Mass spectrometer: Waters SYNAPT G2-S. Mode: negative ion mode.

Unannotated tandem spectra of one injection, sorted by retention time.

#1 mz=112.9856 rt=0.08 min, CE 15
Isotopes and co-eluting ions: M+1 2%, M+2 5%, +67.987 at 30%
78.154   100

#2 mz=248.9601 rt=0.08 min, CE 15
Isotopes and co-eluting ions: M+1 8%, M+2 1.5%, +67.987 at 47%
135.917   100
144.947   26
233.153   37

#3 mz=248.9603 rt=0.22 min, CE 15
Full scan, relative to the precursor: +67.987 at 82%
144.892   35
152.918   100
180.912   49
197.787   40
204.831   35
211.863   58

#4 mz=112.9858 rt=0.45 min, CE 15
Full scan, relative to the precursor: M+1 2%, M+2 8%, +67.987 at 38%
99.928   100

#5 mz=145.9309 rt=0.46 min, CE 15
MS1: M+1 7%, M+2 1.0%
97.678   100

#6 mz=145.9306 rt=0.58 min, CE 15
116.985   100

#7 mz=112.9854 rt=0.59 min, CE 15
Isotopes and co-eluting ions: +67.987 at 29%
69.261   100

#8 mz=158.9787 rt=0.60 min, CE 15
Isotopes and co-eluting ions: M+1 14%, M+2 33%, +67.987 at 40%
70.998   27
86.993   41
114.990   100
115.992   38
116.985   58

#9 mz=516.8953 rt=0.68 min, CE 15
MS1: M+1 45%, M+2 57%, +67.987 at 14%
78.960   25
94.927   23
176.901   13
234.863   62
236.859   28
236.870   16
256.848   13
260.882   100
276.856   15
292.820   14
300.839   13
318.839   13
378.805   31
384.812   16

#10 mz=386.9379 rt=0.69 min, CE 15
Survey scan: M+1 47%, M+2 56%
78.959   65
92.928   100
94.925   90
96.992   26
108.902   28
176.902   38
176.910   27
178.907   48
198.907   58
210.946   27
242.883   32
258.856   39
276.854   88
324.826   29

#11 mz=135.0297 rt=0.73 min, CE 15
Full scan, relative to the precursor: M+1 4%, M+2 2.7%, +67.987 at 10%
135.028   100

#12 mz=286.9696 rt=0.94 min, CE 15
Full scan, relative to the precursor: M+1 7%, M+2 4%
96.020   9
96.962   5
124.015   30
127.954   9
150.054   2
167.021   100
167.882   2
168.016   4
168.025   8
253.081   5

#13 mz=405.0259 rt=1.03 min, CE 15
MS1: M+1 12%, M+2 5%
85.029   15
87.009   10
111.008   100
112.013   3
129.019   6
134.960   3
158.935   4
167.020   5
168.033   4
173.008   3
191.020   54
192.025   5
253.084   3
286.042   3

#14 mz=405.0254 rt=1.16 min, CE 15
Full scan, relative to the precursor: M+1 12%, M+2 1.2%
95.024   30
96.959   30
111.008   100
113.024   32
148.039   30
165.041   32
181.975   34
191.019   34
196.024   26
205.006   27
227.997   99
240.975   28
254.846   28
286.973   27

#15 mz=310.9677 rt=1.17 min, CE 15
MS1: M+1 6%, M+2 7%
59.014   15
85.029   32
111.008   100
113.021   14
117.936   14
159.047   18
164.986   16
176.981   13
182.958   20
190.000   13
217.849   18
231.074   14
246.872   23
265.030   24

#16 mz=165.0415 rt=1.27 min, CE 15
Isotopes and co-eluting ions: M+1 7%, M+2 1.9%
80.026   31
98.972   18
108.021   40
121.028   18
124.012   40
165.040   100

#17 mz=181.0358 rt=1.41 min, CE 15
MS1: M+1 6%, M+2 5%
108.046   47
110.036   33
123.006   100
138.031   38
138.058   36
166.012   80
181.034   57

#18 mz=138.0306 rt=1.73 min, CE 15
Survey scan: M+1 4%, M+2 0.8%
55.737   100

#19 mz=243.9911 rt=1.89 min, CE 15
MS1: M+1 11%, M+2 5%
93.034   5
95.051   8
109.029   6
122.036   6
123.045   55
124.006   2
124.039   4
124.049   3
149.024   6
164.035   10
166.052   2
166.087   3
167.034   100
168.039   6

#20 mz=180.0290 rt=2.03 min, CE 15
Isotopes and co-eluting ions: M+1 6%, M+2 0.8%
79.021   3
94.038   3
94.043   9
107.013   7
122.037   25
124.013   4
124.026   3
135.008   31
135.031   10
136.010   7
136.016   3
164.034   100
165.037   14
165.056   3

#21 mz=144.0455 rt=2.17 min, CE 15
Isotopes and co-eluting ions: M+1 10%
144.046   100

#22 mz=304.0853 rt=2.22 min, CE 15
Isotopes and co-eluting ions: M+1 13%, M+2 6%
104.901   26
106.979   18
108.022   22
113.025   18
115.039   16
123.045   17
124.006   34
165.058   17
174.057   21
177.058   17
208.104   16
223.061   26
277.089   16
304.087   100

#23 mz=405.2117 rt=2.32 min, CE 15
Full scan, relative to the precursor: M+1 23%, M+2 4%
85.029   15
123.045   20
149.058   19
149.063   13
159.044   15
163.074   14
203.003   75
207.065   18
217.998   15
229.015   48
229.144   15
233.021   22
329.104   13
405.210   100

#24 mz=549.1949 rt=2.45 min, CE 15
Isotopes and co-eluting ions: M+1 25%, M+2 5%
86.027   5
101.072   4
109.043   4
127.051   13
128.033   5
145.062   100
146.065   8
211.995   4
212.005   13
247.059   6
257.128   3
262.067   4
263.103   76
549.191   5

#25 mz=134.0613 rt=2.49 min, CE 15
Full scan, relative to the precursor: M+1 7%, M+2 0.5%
53.986   100
59.075   54
74.914   56
80.965   63

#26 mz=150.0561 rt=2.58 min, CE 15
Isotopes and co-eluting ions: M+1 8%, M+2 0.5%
106.042   27
107.038   25
110.033   39
150.054   100

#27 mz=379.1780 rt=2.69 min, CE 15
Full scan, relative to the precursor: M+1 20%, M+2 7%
95.018   3
113.025   11
134.060   3
137.022   4
146.037   5
160.053   25
161.059   5
188.047   40
202.062   4
203.071   74
204.075   7
361.166   4
362.166   3
379.178   100

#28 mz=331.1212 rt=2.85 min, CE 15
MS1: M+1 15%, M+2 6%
96.958   37
107.049   35
124.006   16
153.076   23
160.017   11
165.056   14
175.036   15
191.032   13
207.099   18
284.972   12
290.080   14
301.073   29
319.200   10
331.120   100

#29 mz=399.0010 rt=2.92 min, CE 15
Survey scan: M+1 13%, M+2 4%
79.957   5
80.966   3
81.953   5
106.042   2
107.050   66
108.054   22
187.007   100
188.010   64
189.003   52
189.013   11

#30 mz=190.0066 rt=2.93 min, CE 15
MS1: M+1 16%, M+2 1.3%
105.035   4
106.042   3
107.051   100
108.053   15
109.056   10

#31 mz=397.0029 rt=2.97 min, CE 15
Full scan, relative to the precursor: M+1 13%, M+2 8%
79.957   4
107.051   35
108.054   4
187.007   100
188.010   7
189.002   4

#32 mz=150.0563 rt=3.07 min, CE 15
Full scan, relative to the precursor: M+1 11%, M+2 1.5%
148.308   100

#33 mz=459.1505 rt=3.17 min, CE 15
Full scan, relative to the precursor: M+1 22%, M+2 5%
192.080   22
207.063   10
207.105   10
208.075   9
208.995   12
216.116   31
219.136   12
230.960   8
283.097   9
283.120   21
284.101   19
285.111   100
286.113   12
459.146   25

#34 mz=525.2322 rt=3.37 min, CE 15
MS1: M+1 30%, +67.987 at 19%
113.024   4
319.190   3
349.201   100
350.205   22
351.210   5
413.086   2
525.225   5
525.237   3

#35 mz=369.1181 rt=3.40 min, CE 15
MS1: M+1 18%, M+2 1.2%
101.942   32
106.066   100
113.024   29
139.003   49
159.047   41
160.055   40
177.057   51
178.013   34
178.063   33
193.084   89
218.889   29
289.711   27
291.085   30
342.132   38

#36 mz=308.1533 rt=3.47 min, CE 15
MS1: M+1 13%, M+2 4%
123.083   68
130.967   100
131.090   39
146.961   45
214.070   37
214.078   51
215.033   55
218.060   57
225.876   53
229.101   73
229.118   53
232.061   51
263.092   56
291.840   37

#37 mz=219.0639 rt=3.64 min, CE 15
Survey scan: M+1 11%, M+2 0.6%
114.941   38
123.011   70
124.002   83
133.066   38
138.065   57
143.015   59
146.081   59
147.039   35
147.044   76
155.108   73
180.039   100
195.078   73
206.058   43
219.061   57

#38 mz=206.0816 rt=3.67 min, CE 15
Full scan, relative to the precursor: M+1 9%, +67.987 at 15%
95.085   39
143.898   31
149.058   71
152.117   69
159.046   100
160.077   59
194.043   45

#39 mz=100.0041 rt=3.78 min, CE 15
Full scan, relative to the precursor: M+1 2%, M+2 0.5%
64.587   100

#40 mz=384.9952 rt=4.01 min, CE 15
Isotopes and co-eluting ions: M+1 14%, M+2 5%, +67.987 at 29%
62.053   13
85.030   7
96.960   100
169.067   7
170.933   18
218.059   7
233.076   8
233.083   17
248.107   12
263.128   7
267.822   7
284.932   10
351.180   7
355.152   9

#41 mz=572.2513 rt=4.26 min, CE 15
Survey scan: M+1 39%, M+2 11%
96.960   14
282.916   1
307.215   1
313.073   1
405.121   1
503.199   1
507.142   1
525.232   3
525.702   1
526.233   3
526.241   1
527.042   1
550.247   1
572.251   100

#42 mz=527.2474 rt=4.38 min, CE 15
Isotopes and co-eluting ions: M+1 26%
319.191   100
320.194   24
527.245   3

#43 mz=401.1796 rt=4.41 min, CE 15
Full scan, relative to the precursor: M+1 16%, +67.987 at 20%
99.927   55
113.023   100
117.021   50
132.905   72
145.060   73
169.102   67
182.128   45
220.065   50
227.879   43
269.152   63
283.106   98
345.152   53
358.098   77
375.208   50

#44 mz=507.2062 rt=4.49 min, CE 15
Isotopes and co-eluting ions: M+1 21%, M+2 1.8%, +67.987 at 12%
99.010   100
145.974   44
152.047   73
174.055   61
186.930   50
240.076   44
242.044   56
254.096   44
258.009   49
263.129   74
367.157   47
415.087   50
466.175   60
507.212   56

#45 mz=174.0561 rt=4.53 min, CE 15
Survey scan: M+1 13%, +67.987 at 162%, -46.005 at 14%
64.820   100

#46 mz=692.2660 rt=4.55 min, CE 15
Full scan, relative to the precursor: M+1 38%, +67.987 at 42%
269.148   9
319.189   17
345.154   100
346.158   30
445.149   6
447.234   6
463.166   8
515.286   14
516.285   6
574.692   7
645.130   5
668.011   5
692.259   9
692.275   6

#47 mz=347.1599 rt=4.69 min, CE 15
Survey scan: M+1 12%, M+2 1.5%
75.008   93
86.034   56
96.018   60
116.928   67
139.113   64
160.052   53
174.053   76
192.061   58
215.055   100
263.128   53
285.149   60
290.810   60
303.174   71
319.060   98

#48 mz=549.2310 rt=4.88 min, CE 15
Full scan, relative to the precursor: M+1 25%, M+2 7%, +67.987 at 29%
57.035   4
71.013   4
85.029   4
345.155   100
346.159   13
357.072   3
367.129   5
367.141   4
368.140   4
413.132   7
413.145   12
414.141   5
414.150   7
549.236   5

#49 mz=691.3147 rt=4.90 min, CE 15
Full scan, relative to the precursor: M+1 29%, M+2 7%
113.024   2
345.155   100
346.158   15
347.160   3

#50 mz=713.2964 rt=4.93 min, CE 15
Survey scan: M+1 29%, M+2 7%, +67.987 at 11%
85.031   3
113.022   4
115.006   3
157.014   3
280.024   2
345.155   100
346.159   17
347.155   3
367.142   3
602.588   2
713.297   98

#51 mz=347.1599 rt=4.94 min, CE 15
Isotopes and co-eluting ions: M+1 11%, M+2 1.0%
72.016   35
86.035   19
113.023   28
115.006   24
135.046   43
161.023   17
170.933   28
186.121   29
196.903   18
271.094   18
274.876   27
304.856   18
340.286   24
347.160   100

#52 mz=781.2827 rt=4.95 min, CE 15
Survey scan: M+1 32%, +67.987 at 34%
273.769   51
304.141   44
411.079   78
414.142   82
418.049   44
433.128   60
475.192   69
488.100   64
551.107   60
556.932   44
646.974   73
648.031   100
694.233   62
713.297   84

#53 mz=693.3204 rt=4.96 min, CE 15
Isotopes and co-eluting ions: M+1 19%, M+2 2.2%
238.944   42
254.922   35
257.089   38
271.982   95
331.087   29
384.099   32
408.217   100
429.108   71
431.673   46
451.764   37
466.997   46
578.015   40
603.135   51
614.241   68

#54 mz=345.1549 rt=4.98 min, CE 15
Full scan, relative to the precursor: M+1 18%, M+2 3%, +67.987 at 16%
75.975   20
81.934   16
85.028   14
109.030   29
113.024   22
143.900   18
178.062   21
208.076   14
212.100   13
236.245   26
247.078   15
275.233   15
284.851   18
345.152   100

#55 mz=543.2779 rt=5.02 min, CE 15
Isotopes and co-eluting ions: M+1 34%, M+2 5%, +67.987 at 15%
113.023   4
177.902   2
259.185   2
265.998   2
271.172   4
315.140   2
319.793   2
337.238   2
369.131   2
371.063   2
429.831   2
478.376   2
518.893   4
543.280   100

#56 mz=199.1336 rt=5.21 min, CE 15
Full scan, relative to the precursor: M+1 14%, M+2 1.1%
60.034   100
115.053   73
116.028   76
137.096   77
158.021   69
185.096   61

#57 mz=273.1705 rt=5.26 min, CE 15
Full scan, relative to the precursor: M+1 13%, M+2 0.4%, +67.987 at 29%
95.049   49
127.114   60
144.947   100
147.045   77
155.108   66
163.036   63
165.128   57
169.065   77
178.065   66
187.077   83
197.065   57
208.870   71
229.873   77
229.963   51

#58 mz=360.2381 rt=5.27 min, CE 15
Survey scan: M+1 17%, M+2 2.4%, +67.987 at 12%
101.023   25
116.932   32
141.090   33
153.974   22
186.056   22
196.928   27
201.993   24
229.088   18
248.786   18
260.983   19
285.138   18
288.099   28
293.179   22
360.238   100

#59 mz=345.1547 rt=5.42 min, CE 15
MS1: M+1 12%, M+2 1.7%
85.028   39
99.021   52
99.082   46
116.926   44
135.042   34
149.059   77
159.079   44
167.918   46
169.868   52
191.111   100
197.048   38
205.085   44
285.234   43
345.152   99

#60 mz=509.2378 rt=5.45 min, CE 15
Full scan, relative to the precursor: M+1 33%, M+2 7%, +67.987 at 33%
85.029   3
113.027   3
228.798   3
251.120   2
288.143   2
333.206   100
334.208   12
334.216   5
334.994   2
335.215   7
479.242   2
509.241   9

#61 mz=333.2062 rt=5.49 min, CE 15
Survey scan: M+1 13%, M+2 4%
146.040   100
149.996   56
200.944   35
203.260   54
207.764   37
207.857   94
208.858   60
215.073   58
225.872   40
243.876   71
266.047   35
289.753   75
317.181   35
333.203   95

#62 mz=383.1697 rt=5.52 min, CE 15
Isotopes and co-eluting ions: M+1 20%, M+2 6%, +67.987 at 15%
85.030   27
96.961   39
103.005   33
158.937   27
163.074   31
167.069   32
193.038   34
223.880   41
225.079   25
234.937   36
276.946   52
296.095   40
318.138   25
383.172   100

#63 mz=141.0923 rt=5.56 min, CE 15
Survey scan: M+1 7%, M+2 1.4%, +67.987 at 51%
80.658   100

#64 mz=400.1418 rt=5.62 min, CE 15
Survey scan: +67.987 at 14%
94.054   66
136.896   52
161.018   55
163.112   74
181.083   57
183.138   71
193.085   72
199.851   52
207.836   55
207.860   100
219.067   85
225.113   60
265.106   50
357.191   55

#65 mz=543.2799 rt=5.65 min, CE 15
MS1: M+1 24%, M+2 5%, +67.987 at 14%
85.029   1
113.025   2
337.240   1
425.252   1
461.142   2
483.260   1
525.265   1
525.275   1
526.281   1
543.280   100

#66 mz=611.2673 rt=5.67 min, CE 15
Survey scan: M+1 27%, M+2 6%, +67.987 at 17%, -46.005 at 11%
149.063   8
259.141   8
356.974   7
461.145   15
462.148   8
496.130   8
535.250   22
543.282   53
543.292   20
544.287   10
565.260   100
566.267   26
567.260   7
590.298   11

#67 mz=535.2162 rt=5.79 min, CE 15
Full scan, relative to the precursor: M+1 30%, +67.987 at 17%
85.031   5
113.024   10
149.062   7
206.233   5
222.821   5
243.140   7
250.862   5
311.168   5
327.160   5
336.997   5
347.188   5
467.192   6
493.138   5
535.218   100

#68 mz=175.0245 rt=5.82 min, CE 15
130.970   75
134.063   100
138.928   65
138.933   52

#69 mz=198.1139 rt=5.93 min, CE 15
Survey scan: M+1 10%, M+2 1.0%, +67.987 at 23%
74.025   100
130.045   94
134.101   46
139.114   38
155.105   62
158.037   53
168.061   48
185.036   43
198.118   62

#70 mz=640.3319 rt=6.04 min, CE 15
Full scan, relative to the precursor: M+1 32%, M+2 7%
126.949   27
541.262   36
542.265   61
544.283   16
549.209   18
552.111   19
564.159   22
564.169   15
577.169   30
594.177   100
595.182   49
596.187   26
617.246   17
623.175   26

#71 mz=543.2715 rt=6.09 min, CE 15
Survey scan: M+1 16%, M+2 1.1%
113.025   18
132.917   8
151.003   8
199.092   8
241.004   10
301.184   8
327.695   10
440.077   13
479.232   12
482.247   12
514.263   9
524.261   11
530.116   11
543.272   100

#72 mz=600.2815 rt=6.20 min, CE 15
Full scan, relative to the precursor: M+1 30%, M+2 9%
96.960   8
116.031   1
159.963   1
223.096   1
245.077   1
273.024   1
274.297   1
457.824   1
459.337   1
489.280   1
508.222   1
519.234   1
564.827   1
600.281   100

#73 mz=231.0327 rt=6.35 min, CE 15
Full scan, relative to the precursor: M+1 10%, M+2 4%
53.951   10
100.932   12
105.035   17
122.037   28
123.042   51
151.077   100
160.049   15
189.058   13
189.129   10
214.155   12
231.031   13

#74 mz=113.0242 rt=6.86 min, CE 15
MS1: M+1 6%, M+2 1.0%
99.928   100

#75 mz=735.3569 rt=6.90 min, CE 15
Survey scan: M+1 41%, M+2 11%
113.026   14
259.178   11
259.183   20
273.196   31
291.168   21
299.177   14
331.175   100
387.192   27
399.157   14
603.354   12
647.341   35
648.351   12
691.362   14
735.355   18

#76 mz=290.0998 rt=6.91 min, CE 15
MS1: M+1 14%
79.957   100
81.992   28
144.151   28
161.097   34
175.064   70
189.043   45
189.087   36
222.110   53
222.116   81
223.114   34
245.081   28
247.130   45
247.166   49
261.148   28

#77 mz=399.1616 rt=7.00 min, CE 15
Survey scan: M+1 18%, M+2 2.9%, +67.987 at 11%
85.031   44
98.956   56
109.032   65
123.083   40
189.973   42
215.145   40
239.164   46
283.968   44
317.193   61
323.239   53
331.177   81
341.248   87
385.238   58
399.164   100

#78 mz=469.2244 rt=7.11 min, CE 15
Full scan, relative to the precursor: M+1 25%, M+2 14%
79.956   5
96.960   100
116.927   4
201.046   3
261.101   3
293.173   5
293.210   3
295.191   10
373.273   4
373.376   3
374.280   4
407.241   5
419.514   4
469.226   33

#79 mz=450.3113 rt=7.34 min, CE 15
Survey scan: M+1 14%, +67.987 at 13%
71.050   66
85.032   35
177.077   60
233.156   36
245.150   33
277.183   47
278.174   48
283.052   42
304.298   33
329.175   42
362.119   53
379.863   63
403.305   100
405.249   64

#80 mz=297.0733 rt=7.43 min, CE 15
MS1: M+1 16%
92.059   4
102.057   4
128.038   5
139.038   4
159.895   7
169.066   100
170.072   92
171.077   27
171.138   5
175.024   3
183.085   4
189.001   4
215.147   6
253.174   3

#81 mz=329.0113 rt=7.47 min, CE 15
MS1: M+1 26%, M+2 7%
125.011   38
139.115   48
156.862   38
170.939   36
178.950   43
181.120   77
189.052   33
197.099   100
234.979   46
256.222   36
267.234   33
271.132   31
287.201   38
321.802   100

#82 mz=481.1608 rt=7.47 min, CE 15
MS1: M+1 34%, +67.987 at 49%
113.024   100
133.013   30
133.964   34
169.100   27
171.143   35
196.869   31
262.179   89
296.171   57
303.189   30
305.174   28
343.074   34
367.142   39
420.244   27
447.266   29

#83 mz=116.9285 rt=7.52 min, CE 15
99.926   100
100.922   36
100.928   22
116.927   64

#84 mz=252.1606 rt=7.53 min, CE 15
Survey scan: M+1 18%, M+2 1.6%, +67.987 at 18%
80.934   61
114.935   100

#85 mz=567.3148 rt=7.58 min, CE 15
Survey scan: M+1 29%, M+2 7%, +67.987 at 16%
85.030   24
113.024   21
117.928   18
272.110   15
299.116   22
316.317   17
389.174   20
389.246   16
392.292   14
398.214   23
484.272   15
500.292   17
523.281   29
567.312   100

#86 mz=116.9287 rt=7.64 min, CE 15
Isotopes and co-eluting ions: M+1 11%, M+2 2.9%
99.926   100
116.929   50

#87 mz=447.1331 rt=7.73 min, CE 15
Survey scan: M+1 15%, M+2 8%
99.926   32
130.968   50
174.953   39
213.155   40
232.920   36
271.228   94
303.076   36
351.159   37
353.247   44
391.247   48
402.073   34
430.248   31
431.236   31
447.136   100

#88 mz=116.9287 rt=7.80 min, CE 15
84.929   11
99.927   100
100.927   32
116.928   63

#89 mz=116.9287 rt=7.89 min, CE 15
99.924   100
100.015   20
101.922   24

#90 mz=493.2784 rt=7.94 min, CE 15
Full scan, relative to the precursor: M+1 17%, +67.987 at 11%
126.950   10
187.098   12
206.899   10
218.863   11
228.889   8
274.886   15
289.098   9
294.787   11
408.152   10
413.733   8
427.249   16
447.164   9
475.268   9
493.280   100

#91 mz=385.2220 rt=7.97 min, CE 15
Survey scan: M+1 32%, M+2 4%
94.029   50
110.896   43
138.911   79
144.957   67
150.080   40
177.165   55
184.865   86
201.859   100
206.852   52
208.825   33
213.114   100
230.909   50
305.049   45
318.181   90
